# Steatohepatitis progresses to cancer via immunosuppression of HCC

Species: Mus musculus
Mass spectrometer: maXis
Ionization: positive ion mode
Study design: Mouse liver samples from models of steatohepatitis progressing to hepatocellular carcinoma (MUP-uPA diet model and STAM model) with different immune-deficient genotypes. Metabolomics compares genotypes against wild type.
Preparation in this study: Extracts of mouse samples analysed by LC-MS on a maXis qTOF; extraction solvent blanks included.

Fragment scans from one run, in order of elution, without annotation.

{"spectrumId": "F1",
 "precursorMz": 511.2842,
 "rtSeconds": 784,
 "peaks": [[142.937,100],[160.950,8],[236.233,11],[237.251,8],[264.266,7],[492.480,24],[508.332,6],[508.545,6],[509.775,6],[511.282,31]]}

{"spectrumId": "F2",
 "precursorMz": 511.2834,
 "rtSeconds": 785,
 "peaks": [[142.938,100],[236.232,12],[264.264,8],[265.270,15],[275.170,6],[339.284,7],[492.474,20],[493.484,10],[508.548,7],[511.282,42]]}

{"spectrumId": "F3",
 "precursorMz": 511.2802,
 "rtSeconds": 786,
 "peaks": [[101.070,4],[142.937,100],[208.212,6],[236.239,7],[339.291,6],[340.295,8],[492.477,15],[500.735,5],[508.535,5],[511.280,21]]}

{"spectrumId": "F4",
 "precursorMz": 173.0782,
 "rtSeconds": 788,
 "peaks": [[130.062,26],[131.833,5],[168.969,14],[173.078,100]]}

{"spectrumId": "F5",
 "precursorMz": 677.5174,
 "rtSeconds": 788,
 "peaks": [[128.034,6],[367.203,4],[435.277,7],[511.282,6],[569.479,5],[662.543,5],[673.534,6],[674.543,18],[675.533,29],[677.509,100]]}

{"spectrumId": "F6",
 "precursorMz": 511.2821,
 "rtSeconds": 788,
 "peaks": [[107.048,6],[142.938,100],[160.948,8],[236.237,14],[282.282,6],[349.160,5],[492.490,6],[508.583,9],[509.386,7],[511.277,33]]}

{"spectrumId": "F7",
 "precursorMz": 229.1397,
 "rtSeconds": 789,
 "peaks": [[101.057,15],[146.078,10],[163.969,13],[170.067,6],[181.962,12],[184.888,10],[186.984,10],[203.124,9],[211.124,11],[229.141,100]]}

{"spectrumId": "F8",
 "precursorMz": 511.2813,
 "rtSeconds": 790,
 "peaks": [[97.067,11],[142.937,100],[144.936,21],[236.238,26],[264.273,15],[464.213,13],[492.480,12],[508.543,12],[509.498,14],[511.285,87]]}

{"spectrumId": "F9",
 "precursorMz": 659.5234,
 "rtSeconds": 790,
 "peaks": [[81.065,7],[211.186,6],[223.129,8],[309.252,10],[356.237,6],[357.260,6],[656.445,6],[656.531,32],[657.519,44],[659.531,100]]}

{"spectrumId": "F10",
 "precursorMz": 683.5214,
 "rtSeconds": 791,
 "peaks": [[101.073,7],[119.032,7],[376.255,18],[377.261,8],[383.161,6],[669.543,7],[680.526,7],[681.438,13],[681.510,42],[683.522,100]]}

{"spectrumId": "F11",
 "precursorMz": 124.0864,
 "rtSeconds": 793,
 "peaks": [[122.961,8],[123.094,20],[124.041,33],[124.088,100]]}

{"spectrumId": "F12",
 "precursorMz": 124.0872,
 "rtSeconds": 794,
 "peaks": [[80.050,4],[124.088,100]]}

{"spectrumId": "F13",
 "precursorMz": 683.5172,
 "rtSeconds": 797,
 "peaks": [[101.097,4],[119.087,6],[126.054,4],[354.315,4],[376.257,13],[679.523,6],[680.488,10],[681.510,15],[681.579,4],[683.521,100]]}

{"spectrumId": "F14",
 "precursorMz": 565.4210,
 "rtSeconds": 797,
 "peaks": [[173.093,9],[252.268,11],[258.158,26],[264.268,70],[265.268,16],[282.277,15],[330.251,18],[544.506,51],[545.509,40],[565.420,100]]}

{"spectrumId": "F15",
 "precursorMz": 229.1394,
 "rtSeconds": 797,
 "peaks": [[119.976,10],[130.086,12],[159.968,7],[160.130,8],[162.052,15],[163.965,9],[170.085,8],[181.976,12],[188.981,6],[229.137,100]]}

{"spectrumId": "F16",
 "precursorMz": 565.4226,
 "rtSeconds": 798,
 "peaks": [[173.094,10],[258.158,19],[264.266,33],[265.269,10],[282.279,8],[330.252,20],[544.508,28],[545.507,18],[546.509,5],[565.422,100]]}

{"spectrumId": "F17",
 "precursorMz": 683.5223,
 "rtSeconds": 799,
 "peaks": [[153.098,2],[250.757,3],[316.174,2],[376.262,5],[409.302,2],[588.500,2],[680.483,11],[680.525,8],[681.499,11],[683.519,100]]}

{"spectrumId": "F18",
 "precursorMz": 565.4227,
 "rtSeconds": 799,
 "peaks": [[173.095,7],[258.159,14],[264.267,26],[265.270,10],[282.277,15],[330.250,18],[331.259,8],[544.510,40],[545.515,18],[565.422,100]]}

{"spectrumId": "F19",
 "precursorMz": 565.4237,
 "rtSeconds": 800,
 "peaks": [[173.092,7],[258.159,13],[264.268,30],[265.274,5],[282.280,11],[283.280,5],[330.255,12],[544.508,35],[545.516,18],[565.425,100]]}

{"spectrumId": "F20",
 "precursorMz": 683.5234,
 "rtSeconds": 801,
 "peaks": [[119.086,4],[139.110,3],[144.016,3],[183.061,4],[376.275,3],[680.486,11],[681.380,5],[681.493,10],[681.536,8],[683.523,100]]}

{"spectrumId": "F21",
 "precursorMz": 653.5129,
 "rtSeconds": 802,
 "peaks": [[246.168,4],[347.244,5],[509.467,5],[584.515,8],[587.446,6],[593.461,4],[594.311,4],[650.484,5],[651.494,39],[653.513,100]]}

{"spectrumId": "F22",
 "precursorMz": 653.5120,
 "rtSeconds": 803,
 "peaks": [[164.921,5],[175.137,4],[251.981,4],[346.245,11],[347.242,4],[463.191,5],[490.375,4],[584.495,5],[651.498,47],[653.513,100]]}

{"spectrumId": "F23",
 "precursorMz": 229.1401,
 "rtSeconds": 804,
 "peaks": [[119.978,10],[120.092,14],[141.987,11],[142.993,11],[145.949,9],[185.048,11],[186.982,21],[189.110,11],[205.017,6],[229.136,100]]}

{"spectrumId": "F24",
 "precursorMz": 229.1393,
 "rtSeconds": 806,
 "peaks": [[132.962,9],[145.955,17],[164.967,7],[183.977,10],[184.882,8],[188.912,7],[189.100,7],[191.155,9],[229.140,100]]}

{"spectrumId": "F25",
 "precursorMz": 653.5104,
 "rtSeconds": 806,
 "peaks": [[111.095,4],[189.128,4],[346.249,13],[576.536,4],[619.540,5],[649.487,4],[650.506,7],[651.494,43],[651.971,4],[653.510,100]]}

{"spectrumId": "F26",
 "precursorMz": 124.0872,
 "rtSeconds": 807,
 "peaks": [[83.061,2],[124.087,100]]}

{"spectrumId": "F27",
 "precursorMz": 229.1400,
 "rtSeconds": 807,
 "peaks": [[91.984,7],[119.977,4],[129.967,5],[149.076,8],[184.891,8],[186.975,4],[189.115,6],[204.992,5],[220.230,9],[229.141,100]]}

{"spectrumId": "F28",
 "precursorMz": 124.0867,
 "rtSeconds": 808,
 "peaks": [[83.059,2],[124.086,100]]}

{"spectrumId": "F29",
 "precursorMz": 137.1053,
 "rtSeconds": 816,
 "peaks": [[117.977,7],[119.064,7],[123.071,6],[137.108,100]]}

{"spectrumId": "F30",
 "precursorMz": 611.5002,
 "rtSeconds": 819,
 "peaks": [[263.159,10],[369.293,5],[370.232,5],[545.482,4],[608.417,11],[608.481,5],[609.340,7],[609.410,7],[609.481,44],[611.499,100]]}

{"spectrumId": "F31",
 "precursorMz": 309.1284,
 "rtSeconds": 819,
 "peaks": [[91.060,8],[109.100,7],[174.999,16],[175.033,9],[197.900,7],[219.206,7],[251.195,14],[307.144,10],[307.177,13],[309.130,100]]}

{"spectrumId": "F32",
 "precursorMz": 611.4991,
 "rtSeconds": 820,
 "peaks": [[164.916,6],[263.159,7],[330.261,2],[573.510,3],[608.417,11],[608.472,3],[609.348,3],[609.411,5],[609.484,34],[611.499,100]]}

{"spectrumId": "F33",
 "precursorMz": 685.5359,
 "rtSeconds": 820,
 "peaks": [[101.071,6],[445.371,6],[446.374,3],[631.457,4],[644.244,3],[647.417,4],[682.500,6],[683.377,3],[683.524,22],[685.536,100]]}

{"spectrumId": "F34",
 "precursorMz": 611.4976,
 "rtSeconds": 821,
 "peaks": [[263.160,7],[307.265,4],[330.255,4],[370.228,6],[569.482,3],[573.522,4],[608.417,24],[608.490,6],[609.484,38],[611.498,100]]}

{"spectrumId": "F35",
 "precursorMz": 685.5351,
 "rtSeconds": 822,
 "peaks": [[101.071,5],[223.135,3],[263.161,3],[393.287,2],[545.402,3],[631.469,4],[682.508,3],[682.578,3],[683.514,18],[685.534,100]]}

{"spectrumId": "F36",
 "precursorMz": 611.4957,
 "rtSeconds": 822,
 "peaks": [[263.159,5],[282.287,6],[311.314,6],[370.236,7],[413.273,5],[573.513,5],[608.419,53],[609.420,20],[609.487,31],[611.500,100]]}

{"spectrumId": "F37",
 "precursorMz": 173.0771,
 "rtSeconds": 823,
 "peaks": [[84.042,7],[108.078,10],[115.058,7],[130.959,6],[131.034,11],[131.060,5],[131.078,6],[151.939,9],[173.077,100]]}

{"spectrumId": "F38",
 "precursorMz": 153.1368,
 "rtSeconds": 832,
 "peaks": [[152.116,7],[153.062,20],[153.097,11],[153.138,100]]}

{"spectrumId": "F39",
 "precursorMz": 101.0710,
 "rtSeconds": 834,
 "peaks": [[100.100,4],[101.070,100]]}

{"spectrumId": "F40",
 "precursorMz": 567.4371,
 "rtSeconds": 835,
 "peaks": [[252.268,8],[258.157,22],[264.266,100],[265.273,20],[282.278,7],[283.279,16],[546.521,41],[547.530,29],[565.423,13],[567.437,83]]}

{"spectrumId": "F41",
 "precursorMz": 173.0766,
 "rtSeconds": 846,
 "peaks": [[116.971,14],[117.979,12],[131.063,11],[146.079,9],[173.077,100]]}

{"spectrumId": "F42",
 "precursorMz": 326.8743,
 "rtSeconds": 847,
 "peaks": [[90.976,94],[141.092,14],[158.963,100],[192.871,12],[233.902,16],[243.214,14],[261.899,51],[286.766,12],[286.965,12],[325.158,11]]}

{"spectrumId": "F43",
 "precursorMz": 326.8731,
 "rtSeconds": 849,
 "peaks": [[90.977,100],[91.984,10],[108.988,13],[158.964,60],[220.866,11],[230.891,10],[243.889,10],[244.840,10],[261.897,29],[302.927,10]]}

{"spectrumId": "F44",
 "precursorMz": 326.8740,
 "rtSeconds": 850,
 "peaks": [[90.978,100],[158.963,74],[188.875,9],[233.899,14],[243.887,9],[263.890,14],[279.907,14],[282.287,9],[286.900,10],[325.203,10]]}

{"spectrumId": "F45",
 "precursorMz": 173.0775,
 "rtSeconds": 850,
 "peaks": [[130.062,15],[131.061,10],[173.077,100]]}

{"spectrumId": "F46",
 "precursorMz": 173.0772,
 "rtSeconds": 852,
 "peaks": [[130.066,11],[173.078,100]]}

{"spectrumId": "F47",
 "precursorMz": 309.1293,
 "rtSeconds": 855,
 "peaks": [[90.979,11],[172.006,9],[177.067,11],[247.240,7],[251.130,9],[279.024,7],[307.221,6],[307.259,7],[309.132,100]]}

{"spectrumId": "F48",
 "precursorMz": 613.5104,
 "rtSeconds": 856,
 "peaks": [[101.068,4],[189.043,3],[230.999,4],[239.044,3],[263.165,14],[278.278,3],[511.452,3],[610.498,4],[611.498,31],[613.518,100]]}

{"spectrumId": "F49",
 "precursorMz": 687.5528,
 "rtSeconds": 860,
 "peaks": [[102.072,6],[216.921,3],[263.158,7],[633.501,4],[667.460,8],[668.463,5],[684.559,5],[685.447,5],[685.540,20],[687.552,100]]}

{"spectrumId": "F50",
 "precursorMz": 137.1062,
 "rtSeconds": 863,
 "peaks": [[136.041,12],[136.087,20],[136.965,11],[137.071,8],[137.108,100]]}

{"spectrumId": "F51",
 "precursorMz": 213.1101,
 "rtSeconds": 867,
 "peaks": [[129.042,11],[145.039,9],[170.187,12],[173.092,14],[197.982,5],[213.112,100]]}

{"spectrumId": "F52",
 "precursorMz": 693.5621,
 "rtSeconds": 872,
 "peaks": [[101.069,2],[226.947,2],[353.265,2],[421.659,2],[633.478,4],[635.489,2],[689.555,4],[691.464,5],[691.577,4],[693.561,100]]}

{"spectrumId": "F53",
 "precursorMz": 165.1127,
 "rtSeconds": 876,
 "peaks": [[83.063,13],[122.073,8],[123.089,12],[124.085,36],[125.082,13],[137.111,6],[143.049,9],[148.086,21],[149.085,22],[165.110,100]]}

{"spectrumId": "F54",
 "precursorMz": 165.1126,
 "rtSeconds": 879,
 "peaks": [[83.060,8],[107.062,7],[115.079,7],[119.971,8],[123.082,6],[124.088,12],[125.045,9],[148.085,16],[149.088,7],[165.110,100]]}

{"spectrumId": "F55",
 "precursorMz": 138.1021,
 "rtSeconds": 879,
 "peaks": [[81.045,7],[94.056,9],[120.078,6],[123.120,11],[135.086,7],[138.100,100]]}

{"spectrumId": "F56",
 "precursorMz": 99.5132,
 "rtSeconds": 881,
 "peaks": [[79.002,13],[79.997,3],[88.005,36],[89.003,11],[93.947,3],[97.011,100],[97.033,3],[97.069,2],[97.976,4],[98.009,23]]}

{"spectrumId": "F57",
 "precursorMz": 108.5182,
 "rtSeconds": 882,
 "peaks": [[87.006,100],[88.006,46],[92.945,12],[96.008,15],[97.009,14],[98.016,53],[98.043,14],[98.957,11],[105.988,17],[106.019,38]]}

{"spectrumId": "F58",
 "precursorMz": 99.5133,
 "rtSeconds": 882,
 "peaks": [[79.000,9],[87.007,10],[88.006,31],[89.003,10],[91.011,4],[92.950,5],[97.010,100],[98.009,26]]}

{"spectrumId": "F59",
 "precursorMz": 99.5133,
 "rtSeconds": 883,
 "peaks": [[74.937,3],[79.002,4],[87.006,17],[87.038,2],[88.006,31],[89.004,5],[90.948,4],[96.011,19],[97.010,100],[98.009,13]]}

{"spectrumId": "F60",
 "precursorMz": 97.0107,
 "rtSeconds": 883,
 "peaks": [[74.997,15],[77.002,22],[78.001,26],[87.005,100],[87.058,26],[90.949,12],[94.013,23],[95.030,13],[97.010,24]]}

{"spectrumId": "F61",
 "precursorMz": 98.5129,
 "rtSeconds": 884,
 "peaks": [[78.000,8],[86.007,4],[86.972,3],[87.006,77],[88.005,21],[90.949,11],[91.991,3],[95.013,4],[96.010,100],[97.010,36]]}

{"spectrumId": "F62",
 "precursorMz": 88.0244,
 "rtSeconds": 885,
 "peaks": [[78.002,38],[78.025,9],[79.004,10],[82.999,15],[85.945,7],[86.008,100]]}

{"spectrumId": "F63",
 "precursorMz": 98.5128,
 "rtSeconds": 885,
 "peaks": [[78.001,6],[86.007,5],[87.005,100],[88.005,3],[90.009,2],[90.948,4],[91.006,3],[95.013,7],[96.010,85],[97.011,13]]}

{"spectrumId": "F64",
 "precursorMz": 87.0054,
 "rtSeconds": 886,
 "peaks": [[77.008,48],[82.983,25],[84.017,37],[87.006,100]]}

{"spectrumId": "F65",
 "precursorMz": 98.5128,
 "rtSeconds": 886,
 "peaks": [[78.000,4],[86.007,11],[87.006,100],[90.012,3],[90.949,7],[96.010,100],[97.010,9]]}

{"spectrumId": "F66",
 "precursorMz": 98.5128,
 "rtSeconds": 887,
 "peaks": [[78.000,6],[87.006,100],[90.950,5],[95.014,8],[96.010,82],[97.009,6]]}

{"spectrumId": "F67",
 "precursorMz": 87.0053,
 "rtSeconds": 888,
 "peaks": [[77.001,15],[80.016,15],[84.017,17],[85.012,18],[87.007,100]]}

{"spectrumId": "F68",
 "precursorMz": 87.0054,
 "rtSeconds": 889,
 "peaks": [[78.004,26],[81.999,24],[84.048,9],[84.087,15],[85.059,19],[87.004,100]]}

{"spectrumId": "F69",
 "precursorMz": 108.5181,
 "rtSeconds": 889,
 "peaks": [[78.000,13],[82.998,2],[86.008,8],[87.005,100],[95.012,3],[96.010,69],[99.014,3],[99.949,5],[105.017,6]]}

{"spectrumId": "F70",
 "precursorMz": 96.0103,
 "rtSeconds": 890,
 "peaks": [[76.953,20],[76.993,31],[82.001,34],[84.015,29],[86.009,100],[90.947,15]]}

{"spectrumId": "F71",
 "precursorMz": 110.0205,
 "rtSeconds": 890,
 "peaks": [[78.000,12],[86.008,7],[87.006,100],[95.013,5],[96.010,72],[97.010,5],[98.015,13],[99.014,35],[99.949,4],[105.015,8]]}

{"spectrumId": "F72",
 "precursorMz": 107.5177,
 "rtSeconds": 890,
 "peaks": [[77.002,13],[84.016,30],[86.009,100],[87.005,19],[93.022,25],[95.012,31],[96.011,18],[98.018,11],[98.949,9],[105.020,9]]}

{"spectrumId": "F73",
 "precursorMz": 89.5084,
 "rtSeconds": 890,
 "peaks": [[78.001,10],[86.008,8],[87.005,100],[88.005,2]]}

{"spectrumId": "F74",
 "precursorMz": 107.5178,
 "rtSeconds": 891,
 "peaks": [[77.003,11],[77.021,6],[86.008,100],[90.950,6],[93.022,18],[95.014,25],[96.009,12],[97.951,6],[98.014,5],[104.019,11]]}

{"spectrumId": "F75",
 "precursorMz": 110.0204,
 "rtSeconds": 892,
 "peaks": [[78.000,12],[86.008,5],[87.005,100],[95.014,5],[96.010,71],[98.015,12],[99.014,37],[105.016,6],[106.016,3],[108.019,3]]}

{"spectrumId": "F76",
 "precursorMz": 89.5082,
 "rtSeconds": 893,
 "peaks": [[78.000,5],[86.007,10],[87.005,100]]}

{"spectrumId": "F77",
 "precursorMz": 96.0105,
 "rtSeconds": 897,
 "peaks": [[76.979,3],[78.001,19],[82.999,3],[86.009,13],[87.006,100],[90.949,7],[96.011,56]]}

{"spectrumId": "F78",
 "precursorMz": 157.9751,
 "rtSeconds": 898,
 "peaks": [[90.950,59],[97.969,34],[113.964,36],[114.971,37],[115.974,35],[128.953,59],[135.945,100],[146.961,35],[150.967,79],[153.954,71]]}

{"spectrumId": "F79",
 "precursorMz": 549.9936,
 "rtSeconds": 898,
 "peaks": [[115.961,13],[166.029,12],[184.950,9],[410.759,9],[526.506,11],[526.991,100],[527.492,24],[527.989,11],[538.497,53],[539.504,13]]}

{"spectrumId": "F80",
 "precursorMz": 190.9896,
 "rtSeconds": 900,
 "peaks": [[116.966,16],[121.965,30],[123.965,16],[140.980,12],[141.956,15],[146.972,12],[146.992,11],[148.989,15],[151.980,11],[164.984,100]]}

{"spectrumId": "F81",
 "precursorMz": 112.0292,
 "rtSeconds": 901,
 "peaks": [[87.005,100],[88.006,9],[90.948,22],[96.009,44],[97.009,28],[98.007,6],[99.014,5],[99.948,19],[100.944,6],[106.016,15]]}
